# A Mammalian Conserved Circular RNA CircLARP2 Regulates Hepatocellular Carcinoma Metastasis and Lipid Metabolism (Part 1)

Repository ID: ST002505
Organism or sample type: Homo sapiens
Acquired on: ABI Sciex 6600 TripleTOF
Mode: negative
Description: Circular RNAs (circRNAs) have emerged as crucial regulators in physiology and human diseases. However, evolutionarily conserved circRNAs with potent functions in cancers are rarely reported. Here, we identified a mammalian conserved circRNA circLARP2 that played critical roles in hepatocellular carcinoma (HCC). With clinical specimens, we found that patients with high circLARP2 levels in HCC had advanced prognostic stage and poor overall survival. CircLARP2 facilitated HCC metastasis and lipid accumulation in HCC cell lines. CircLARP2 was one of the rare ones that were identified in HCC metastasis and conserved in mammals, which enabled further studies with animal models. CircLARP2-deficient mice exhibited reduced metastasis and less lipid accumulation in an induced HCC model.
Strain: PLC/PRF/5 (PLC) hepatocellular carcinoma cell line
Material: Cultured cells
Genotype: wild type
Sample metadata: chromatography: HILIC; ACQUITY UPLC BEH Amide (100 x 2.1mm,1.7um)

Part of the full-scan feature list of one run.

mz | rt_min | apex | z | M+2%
444.9836 | 5.24 | 2.0e3 | - | -
713.8058 | 5.24 | 2.0e3 | - | -
937.0095 | 5.24 | 2.0e3 | - | -
608.9738 | 5.24 | 2.0e3 | - | -
364.9752 | 5.24 | 1.6e3 | - | -
733.0246 | 5.24 | 1.6e3 | - | -
1182.9985 | 5.24 | 1.6e3 | - | -
1122.9996 | 5.24 | 1.2e3 | - | -
883.0493 | 5.24 | 1.2e3 | - | -
198.9737 | 5.24 | 1.2e3 | - | -
985.5205 | 5.24 | 1.2e3 | - | -
143.5036 | 5.24 | 1.2e3 | - | -
719.0466 | 5.25 | 5.0e3 | - | -
1179.7320 | 5.25 | 3.4e3 | 1 | -
973.5307 | 5.25 | 3.2e3 | - | -
537.0156 | 5.25 | 2.5e3 | 1 | -
1059.0427 | 5.25 | 2.5e3 | - | -
1168.0638 | 5.25 | 2.2e3 | - | -
64.0370 | 5.25 | 2.0e3 | - | -
512.0822 | 5.25 | 1.7e3 | - | -
877.2794 | 5.25 | 1.6e3 | - | -
63.8500 | 5.25 | 1.6e3 | - | -
758.0552 | 5.25 | 1.5e3 | - | -
922.0696 | 5.25 | 1.2e3 | - | -
1072.0361 | 5.25 | 1.2e3 | - | -
1098.0377 | 5.25 | 1.1e3 | - | -
1069.0146 | 5.26 | 3.3e3 | - | -
530.0570 | 5.26 | 2.0e3 | - | -
222.3263 | 5.27 | 8.5e3 | - | -
308.0292 | 5.27 | 5.6e3 | - | -
1019.0025 | 5.27 | 3.8e3 | - | -
936.9933 | 5.27 | 2.3e3 | - | -
401.0434 | 5.27 | 1.2e3 | - | -
977.0250 | 5.28 | 4.5e3 | - | -
373.0095 | 5.28 | 4.0e3 | - | -
455.0122 | 5.28 | 2.9e3 | - | -
676.0804 | 5.28 | 2.4e3 | - | -
1101.0056 | 5.28 | 2.2e3 | - | -
713.7888 | 5.28 | 2.0e3 | - | -
1167.5850 | 5.28 | 1.6e3 | - | -
719.0349 | 5.28 | 1.6e3 | - | -
850.0638 | 5.28 | 1.5e3 | - | -
141.5836 | 5.28 | 1.3e3 | - | -
1180.0360 | 5.28 | 1.2e3 | - | -
555.0200 | 5.28 | 1.2e3 | - | -
636.0401 | 5.29 | 6.4e3 | - | -
1167.0529 | 5.29 | 4.6e3 | - | -
741.0070 | 5.29 | 2.7e3 | - | -
526.9826 | 5.29 | 1.8e3 | - | -
709.0310 | 5.29 | 1.8e3 | - | -
555.0680 | 5.29 | 1.7e3 | - | -
366.0467 | 5.29 | 1.2e3 | - | -
1002.5380 | 5.30 | 6.7e3 | - | -
631.0466 | 5.30 | 6.0e3 | - | -
850.0291 | 5.30 | 3.5e3 | - | -
1003.0337 | 5.30 | 2.6e3 | - | -
658.9914 | 5.30 | 1.8e3 | - | -
606.0825 | 5.30 | 1.4e3 | - | -
468.5587 | 5.30 | 1.4e3 | - | -
1138.0278 | 5.30 | 1.2e3 | - | -
1178.5526 | 5.30 | 1.2e3 | - | -
959.0043 | 5.30 | 1.2e3 | - | -
772.0872 | 5.30 | 1.2e3 | - | -
509.0222 | 5.32 | 7.5e3 | - | -
1055.0496 | 5.32 | 5.1e3 | - | -
822.9953 | 5.32 | 3.7e3 | - | -
772.9897 | 5.32 | 1.7e3 | - | -
299.0016 | 5.32 | 1.6e3 | - | -
1141.0031 | 5.32 | 1.5e3 | - | -
620.0131 | 5.32 | 1.5e3 | - | -
896.0105 | 5.32 | 1.5e3 | - | -
1040.9875 | 5.32 | 1.5e3 | - | -
1070.0184 | 5.32 | 1.4e3 | - | -
143.5110 | 5.32 | 1.2e3 | - | -
1096.5654 | 5.32 | 1.2e3 | - | -
1068.0144 | 5.33 | 1.0e4 | - | -
222.3302 | 5.33 | 6.0e3 | - | -
891.5314 | 5.33 | 1.9e3 | - | -
673.0312 | 5.33 | 1.6e3 | - | -
1183.0448 | 5.33 | 1.4e3 | - | -
811.0259 | 5.33 | 1.2e3 | - | -
1108.0010 | 5.33 | 1.2e3 | - | -
729.0289 | 5.33 | 1.2e3 | - | -
447.0310 | 5.33 | 1.2e3 | - | -
822.0151 | 5.34 | 9.8e3 | - | -
1150.0231 | 5.34 | 6.3e3 | 1 | -
1125.5711 | 5.34 | 4.4e3 | - | -
701.0254 | 5.34 | 3.3e3 | - | -
659.0028 | 5.34 | 2.5e3 | - | -
173.0563 | 5.34 | 2.4e3 | - | -
246.9889 | 5.34 | 2.3e3 | - | -
545.0293 | 5.34 | 2.1e3 | - | -
1178.0382 | 5.34 | 1.8e3 | - | -
456.0203 | 5.34 | 1.1e3 | - | -
1190.0225 | 5.34 | 1.1e3 | - | -
1014.5419 | 5.35 | 4.4e3 | - | -
217.0341 | 5.35 | 4.0e3 | - | -
1026.0205 | 5.35 | 2.8e3 | - | -
1003.0488 | 5.35 | 2.8e3 | - | -
1137.0567 | 5.35 | 2.6e3 | - | -
1100.9907 | 5.35 | 2.4e3 | - | -
555.0360 | 5.35 | 1.7e3 | - | -
550.3085 | 5.35 | 1.5e3 | - | -
627.0374 | 5.36 | 3.2e3 | - | -
1059.0373 | 5.36 | 3.1e3 | - | -
824.0177 | 5.36 | 1.1e3 | - | -
1069.0269 | 5.37 | 4.2e3 | - | -
891.0305 | 5.37 | 3.5e3 | - | -
932.0459 | 5.37 | 2.9e3 | - | -
537.0127 | 5.37 | 2.5e3 | - | -
1055.5319 | 5.37 | 2.3e3 | - | -
1108.0243 | 5.37 | 2.2e3 | - | -
280.9766 | 5.37 | 2.1e3 | - | -
896.0372 | 5.37 | 1.6e3 | - | -
814.9812 | 5.37 | 1.3e3 | - | -
978.0437 | 5.37 | 1.2e3 | - | -
1137.5065 | 5.37 | 1.1e3 | - | -
567.0071 | 5.38 | 9.3e3 | - | -
1172.9816 | 5.38 | 6.6e3 | - | -
862.0084 | 5.38 | 4.0e3 | - | -
530.0636 | 5.38 | 2.6e3 | - | -
1082.9916 | 5.38 | 2.2e3 | - | -
526.0859 | 5.38 | 1.7e3 | - | -
988.0149 | 5.38 | 1.5e3 | - | -
854.9962 | 5.38 | 1.4e3 | - | -
937.0306 | 5.38 | 1.3e3 | - | -
591.0266 | 5.39 | 4.9e3 | 1 | -
411.9920 | 5.39 | 4.5e3 | - | -
732.0236 | 5.39 | 3.0e3 | - | -
448.0592 | 5.39 | 2.4e3 | - | -
1091.9889 | 5.39 | 2.4e3 | 1 | -
709.0173 | 5.39 | 1.6e3 | - | -
1096.5425 | 5.39 | 1.5e3 | - | -
1067.5067 | 5.39 | 1.4e3 | - | -
181.0079 | 5.40 | 6.2e3 | - | -
918.9780 | 5.40 | 2.7e3 | 1 | -
780.0131 | 5.40 | 2.6e3 | - | -
1091.9647 | 5.40 | 2.5e3 | 1 | -
362.0804 | 5.40 | 1.9e3 | - | -
184.0609 | 5.40 | 1.7e3 | - | -
412.9866 | 5.40 | 1.6e3 | - | -
1085.0083 | 5.40 | 1.5e3 | - | -
651.0107 | 5.40 | 1.4e3 | - | -
154.9940 | 5.40 | 1.3e3 | - | -
742.0113 | 5.40 | 1.3e3 | - | -
212.0897 | 5.40 | 1.2e3 | - | -
1101.0013 | 5.40 | 1.2e3 | - | -
509.0211 | 5.41 | 9.9e3 | - | -
568.0103 | 5.41 | 2.6e3 | - | -
918.9960 | 5.41 | 2.6e3 | - | -
1173.9978 | 5.41 | 2.1e3 | - | -
577.0031 | 5.41 | 2.0e3 | - | -
362.9788 | 5.41 | 1.8e3 | - | -
1009.9822 | 5.41 | 1.7e3 | - | -
458.1015 | 5.41 | 1.5e3 | - | -
381.0243 | 5.41 | 1.4e3 | - | -
729.0195 | 5.41 | 1.3e3 | - | -
750.9975 | 5.41 | 1.3e3 | - | -
99.0059 | 5.42 | 6.2e3 | - | -
1001.0009 | 5.42 | 2.7e3 | - | -
614.9829 | 5.42 | 2.6e3 | 1 | -
284.0511 | 5.42 | 2.3e3 | - | -
381.0129 | 5.42 | 1.9e3 | - | -
526.9879 | 5.42 | 1.9e3 | - | -
647.0106 | 5.42 | 1.6e3 | - | -
896.9987 | 5.42 | 1.5e3 | - | -
697.9994 | 5.42 | 1.4e3 | - | -
814.9964 | 5.42 | 1.4e3 | - | -
942.9828 | 5.42 | 1.3e3 | - | -
915.4920 | 5.42 | 1.3e3 | - | -
126.9986 | 5.42 | 1.3e3 | - | -
329.9925 | 5.42 | 1.2e3 | - | -
360.9839 | 5.42 | 1.2e3 | - | -
328.9819 | 5.43 | 1.0e4 | - | -
1090.9849 | 5.43 | 6.2e3 | - | -
494.0006 | 5.43 | 2.8e3 | - | -
762.9580 | 5.43 | 2.7e3 | - | -
778.9917 | 5.43 | 2.3e3 | - | -
861.0081 | 5.43 | 2.0e3 | - | -
1019.0045 | 5.43 | 1.9e3 | - | -
157.1261 | 5.43 | 1.6e3 | - | -
1165.0024 | 5.43 | 1.6e3 | - | -
955.9922 | 5.43 | 1.4e3 | - | -
430.0716 | 5.43 | 1.2e3 | - | -
780.4987 | 5.43 | 1.2e3 | - | -
1008.9758 | 5.44 | 7.3e3 | - | -
471.0313 | 5.44 | 6.8e3 | - | -
402.9981 | 5.44 | 5.7e3 | - | -
926.9691 | 5.44 | 4.3e3 | - | -
836.9739 | 5.44 | 2.8e3 | - | -
1000.9815 | 5.44 | 2.2e3 | - | -
791.9921 | 5.44 | 2.2e3 | - | -
455.0224 | 5.44 | 1.6e3 | - | -
833.0001 | 5.44 | 1.5e3 | - | -
1025.0038 | 5.44 | 1.3e3 | - | -
598.9595 | 5.44 | 1.1e3 | - | -
246.9787 | 5.45 | 5.6e3 | - | -
61.0181 | 5.45 | 4.9e3 | - | -
198.0753 | 5.45 | 3.2e3 | - | -
844.9796 | 5.45 | 2.8e3 | - | -
